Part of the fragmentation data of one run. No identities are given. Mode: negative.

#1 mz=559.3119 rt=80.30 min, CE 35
513.192:999 277.334:924 253.120:125

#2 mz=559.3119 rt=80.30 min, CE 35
514.232:999 277.332:400 513.398:140 253.204:87 254.247:54

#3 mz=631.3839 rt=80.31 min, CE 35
455.524:999 555.543:758 613.535:463 509.504:435 571.505:112 453.445:107 527.536:106 551.530:76 533.577:69 511.453:57

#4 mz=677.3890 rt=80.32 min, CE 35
659.578:999 654.981:920 547.876:766 538.950:653 594.979:593 633.208:590 605.254:561 463.050:549 597.308:441 479.089:428 631.168:422 593.471:309 574.920:303 626.263:271 395.309:256 469.202:231 639.744:211 591.168:205 558.583:171 616.559:147 417.117:141 512.067:132 397.310:77 261.134:76 501.482:64 405.197:59 647.483:57

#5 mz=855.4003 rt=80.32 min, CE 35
808.489:999 811.519:885 678.460:782 809.632:518 795.979:440 478.045:390 837.449:350 793.420:347 613.465:316 625.320:256 797.661:216 767.259:185 555.255:170 524.300:140 512.371:136 461.255:133 836.634:115 829.911:114 676.507:105 681.775:94 309.121:79 824.303:74 810.513:71 794.747:70 823.481:66 737.485:64 525.099:59 506.161:57 641.642:56 790.698:56

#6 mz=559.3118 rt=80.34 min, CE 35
514.156:999 278.239:675 277.266:411 513.280:243 253.123:107 254.069:47

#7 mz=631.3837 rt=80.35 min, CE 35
455.549:999 555.440:670 509.473:404 613.485:330 453.511:119 571.504:97 527.489:77

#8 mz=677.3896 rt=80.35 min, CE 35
631.321:999 659.161:487 615.271:420 303.299:346 608.989:285 463.501:276 271.328:270 591.090:229 633.488:213 626.974:200 364.684:189 451.800:163 256.131:123 349.261:105 571.144:99 416.707:98 367.260:92 432.100:92 536.952:80 499.068:70

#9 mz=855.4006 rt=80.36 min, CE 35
808.492:999 309.125:616 735.372:292 831.927:290 725.563:245 809.649:235 478.403:234 509.436:215 851.029:182 817.011:173 524.389:154 758.519:153 834.775:146 819.586:145 793.691:132 740.338:127 613.112:121 631.547:119 240.045:118 837.062:107 480.919:105 625.302:105 837.666:99 811.203:97 781.329:95 789.557:84 825.493:81 257.191:68 597.131:59 674.562:58 268.982:56 683.470:54 551.356:53 519.355:50 741.409:45 441.106:42

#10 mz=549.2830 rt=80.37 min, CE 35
513.317:999 531.334:873 535.391:795 477.502:791 533.135:538 489.497:462 447.249:428 503.298:401 459.314:376 425.059:363 421.155:359 507.068:351 391.361:332 373.099:319 504.686:288 491.187:273 283.093:268 515.218:248 181.009:205 313.294:189 317.219:177 476.502:162 505.398:158 461.301:132 262.787:119 490.550:89 399.241:83 395.410:56

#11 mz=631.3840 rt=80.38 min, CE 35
455.470:999 555.516:636 509.528:423 613.423:373 511.359:111 571.424:83 453.234:69 551.319:65 483.446:63 497.505:55 527.385:46 533.589:44

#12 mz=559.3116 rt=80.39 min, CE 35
515.278:999 278.315:411 277.317:340 514.309:141 543.022:89 255.144:53 525.332:52 513.272:44

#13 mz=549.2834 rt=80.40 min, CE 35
513.204:999 531.360:751 503.341:523 530.704:456 213.161:237 465.284:184 489.207:162 487.710:155 511.369:143 501.291:130 387.233:128 512.161:126 337.201:113 505.519:98 398.967:98 357.203:98 545.038:97 447.691:90 289.056:81 401.330:77 299.915:74 371.154:60 452.765:48 504.067:47 431.389:44 493.266:41

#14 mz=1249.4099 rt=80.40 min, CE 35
937.247:999 1129.228:301 1111.371:220 1110.366:183 1085.394:113 625.393:91 1057.528:81 773.500:73 1109.564:51 947.283:51 935.262:48 921.280:45 817.303:42

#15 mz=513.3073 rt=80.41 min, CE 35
277.281:999 253.200:138 469.090:128 369.080:115 480.897:65 498.141:59 440.011:48 363.234:40 330.272:40

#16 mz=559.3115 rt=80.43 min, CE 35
515.139:999 277.298:367 514.244:75 254.307:62

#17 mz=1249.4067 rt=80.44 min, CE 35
937.473:999 1129.350:406 1111.370:213 1110.396:207 1057.282:143 1085.326:143 625.288:117 817.076:99 991.307:94 936.757:81 773.435:79 947.183:78 965.175:49 799.282:44 1128.678:43

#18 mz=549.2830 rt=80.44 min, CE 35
359.684:999 531.086:633 505.748:530 403.685:526 435.246:491 503.368:446 520.938:429 513.096:397 220.822:389 469.531:346 507.610:255 385.383:234 513.812:231 486.659:215 461.278:200 275.911:145 420.040:122 502.329:87 299.169:81

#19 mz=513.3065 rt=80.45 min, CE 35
277.256:999 438.983:71 253.139:62 478.540:59 287.188:48 455.551:42

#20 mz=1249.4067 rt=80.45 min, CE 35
937.331:999 938.424:442 1129.208:432 1111.394:386 1130.243:222 1057.292:122 625.389:104 1086.274:96 1085.186:91 1112.448:55 1058.366:52 965.258:52 817.258:48 991.117:46 1110.768:45 503.284:45 773.245:43 947.348:43

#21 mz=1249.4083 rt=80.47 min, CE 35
937.350:999 1129.382:375 1110.437:168 1111.501:147 1085.313:132 625.350:110 1057.478:105 991.275:74 936.723:55 799.444:42 965.363:41

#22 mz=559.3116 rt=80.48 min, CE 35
515.305:999 278.308:515 277.257:449 514.539:429 253.204:76 513.118:76 254.273:58 525.296:50 543.696:44

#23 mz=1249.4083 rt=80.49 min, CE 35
937.292:999 1129.292:528 1111.408:522 938.413:516 1130.344:191 1085.341:162 625.337:148 1057.331:117 817.281:100 1086.397:62 1110.788:57 1058.286:55 799.355:55 991.488:55 773.268:51 1112.410:47 947.375:45 965.405:42

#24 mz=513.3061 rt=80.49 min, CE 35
277.344:999 469.566:86 467.544:82 498.230:73 454.164:43 253.085:41

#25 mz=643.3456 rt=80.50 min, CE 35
599.242:999 581.413:369 597.226:349 607.209:348 443.286:307 277.003:292 625.476:259 543.388:248 589.258:230 305.202:203 562.280:193 468.899:170 489.168:163 463.687:157 619.864:157 575.053:125 609.562:111 309.226:91 513.529:89 611.071:80 461.271:71 294.993:67 546.269:67 270.897:56 582.458:56 363.290:56 427.138:46 529.690:45 565.355:42 231.110:41

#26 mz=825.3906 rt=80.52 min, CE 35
807.321:999 779.467:937 257.128:830 275.095:682 309.086:611 781.591:599 521.401:579 515.287:519 567.399:332 503.290:328 549.282:320 695.773:258 483.025:253 511.319:225 729.555:220 505.164:208 533.387:194 437.086:182 653.517:181 493.149:179 403.750:176 340.989:176 291.351:172 765.334:167 278.903:152 479.812:147 735.479:143 689.660:141 301.338:135 728.422:130 619.362:129 385.252:127 671.266:121 390.689:120 659.208:119 503.891:118

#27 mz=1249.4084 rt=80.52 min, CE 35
937.301:999 1111.402:607 1129.254:394 938.356:388 1130.241:190 1085.305:138 625.239:118 817.118:84 1057.277:83 1086.382:72 947.283:50 1058.262:49 991.262:47 1112.403:43 773.329:42 1110.697:41 965.297:41

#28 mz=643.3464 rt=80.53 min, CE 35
599.398:999 547.251:845 608.391:744 458.388:741 625.941:611 545.343:432 429.176:310 385.452:284 620.654:262 523.609:247 597.285:238 551.121:200 622.880:200 205.237:193 589.426:192 567.431:155 625.133:136 272.845:118 579.273:108 457.236:102 514.050:99 268.162:96 343.303:91 611.014:86 505.412:86 499.243:84 581.408:81 449.313:80 199.157:75 562.700:74 634.306:73 415.103:71 605.525:69 462.938:49

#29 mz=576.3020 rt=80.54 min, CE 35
530.188:999 540.223:728 516.566:697 405.238:686 562.048:576 543.257:564 532.056:563 558.321:454 518.534:403 513.273:398 263.071:341 294.069:278 489.956:274 560.122:260 484.702:239 279.196:229 491.481:200 360.426:199 481.448:155 228.066:128 231.085:100 535.542:90

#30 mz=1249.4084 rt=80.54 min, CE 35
938.335:999 1112.401:617 1130.265:484 937.318:343 939.440:285 1058.407:155 1086.448:133 1131.202:132 1111.432:132 625.324:90 1129.413:80 1085.795:79 992.299:73 1059.363:70 626.290:66 774.426:56 1113.397:56 948.372:54 818.342:41

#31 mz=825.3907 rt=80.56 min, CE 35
807.386:999 309.150:805 257.184:604 781.328:499 806.541:408 291.058:365 779.307:347 789.594:309 275.208:296 503.701:288 695.404:273 561.290:271 577.360:241 495.266:231 351.195:229 657.634:190 489.550:173 331.412:172 581.233:168 521.310:159 327.369:157 533.371:156 567.539:142 307.883:138 515.519:124 335.164:123 457.198:118 685.494:115 763.160:113 591.093:112 728.735:110 601.850:108 738.325:107 465.719:104 367.420:100 687.282:94

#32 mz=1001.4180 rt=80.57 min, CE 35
743.269:999 485.196:249 742.618:223 451.206:191 957.495:128 983.358:107 407.111:93 709.461:85 725.238:76 363.212:63 863.510:45 484.377:41 699.269:41 825.169:40

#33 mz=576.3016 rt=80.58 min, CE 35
530.703:999 557.874:743 558.799:624 559.570:543 440.178:495 308.129:470 392.363:316 514.258:304 386.893:293 532.997:293 417.676:290 234.229:265 381.289:201 546.058:183 205.167:175 540.209:156 488.865:115 538.722:114 486.275:113 472.867:99 291.163:85

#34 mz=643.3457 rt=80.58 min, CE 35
599.417:999 622.112:762 551.878:373 411.221:332 553.052:332 625.175:315 505.772:315 551.194:309 581.783:286 611.450:275 481.250:264 547.398:230 571.257:212 427.503:204 442.221:203 290.919:200 626.091:191 391.356:188 587.800:171 400.306:165 567.354:165 512.901:156 240.241:151 596.856:144 445.530:136 558.118:132 470.407:130 375.308:93 499.126:91 530.265:86 609.589:86 523.553:73 545.594:64 593.276:59

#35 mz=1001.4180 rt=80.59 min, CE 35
743.218:999 485.239:552 744.273:524 486.371:177 935.395:170 407.226:161 467.293:112 897.209:107 663.730:100 408.234:91 451.283:86 985.814:84 699.038:79 433.018:71 484.407:63 958.566:59 671.462:58 700.283:56 973.711:53 710.241:49 452.250:47 726.168:46 984.379:43 883.083:42 579.182:41 760.328:40

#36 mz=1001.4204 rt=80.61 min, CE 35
743.268:999 485.236:367 742.443:326 407.181:222 451.345:179 484.228:129 982.662:76 467.206:69 698.579:69 725.392:59 983.542:56 958.132:46 709.144:43 752.199:42 671.718:42 743.943:41

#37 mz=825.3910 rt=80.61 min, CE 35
807.366:999 309.294:872 521.425:707 350.363:664 781.392:638 275.144:619 257.129:571 291.154:511 567.549:457 779.638:457 503.217:446 549.418:434 386.146:409 729.843:408 573.406:406 659.390:406 409.131:359 778.588:356 515.339:354 254.969:325 677.504:290 335.156:283 609.614:265 635.500:260 494.694:243 619.235:239 695.255:235 255.997:226 479.846:225 519.188:222 761.652:217 493.548:202 290.010:195 717.331:193 806.290:193 611.475:191

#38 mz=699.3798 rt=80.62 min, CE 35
653.368:999 397.289:76 655.426:57 631.243:42 533.331:40

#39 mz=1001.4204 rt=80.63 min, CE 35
743.224:999 744.333:793 485.321:573 407.316:217 958.460:166 451.210:151 486.223:135 709.164:94 983.384:73 502.444:65 467.228:60 682.488:58 791.930:57 700.336:57 699.465:48 452.266:45 373.237:42 647.380:42

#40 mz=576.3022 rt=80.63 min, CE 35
532.280:999 558.361:340 495.915:297 529.914:216 360.286:177 562.130:164 480.912:163 395.237:155 566.890:153 508.451:148 366.111:132 245.932:128 497.034:117 548.138:116 438.189:104 486.118:102 396.842:81 403.126:80 530.621:72 540.189:70 413.687:63 458.395:58 522.522:51 450.804:50 452.301:47

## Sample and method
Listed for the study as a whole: Petroselinum crispum, blank sample
MS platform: LTQ-FT (Thermo Fisher Scientific)
This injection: organism: Petroselinum crispum; cultivar: Paramount; tissue: root
Title: LC-MS analysis of parsley
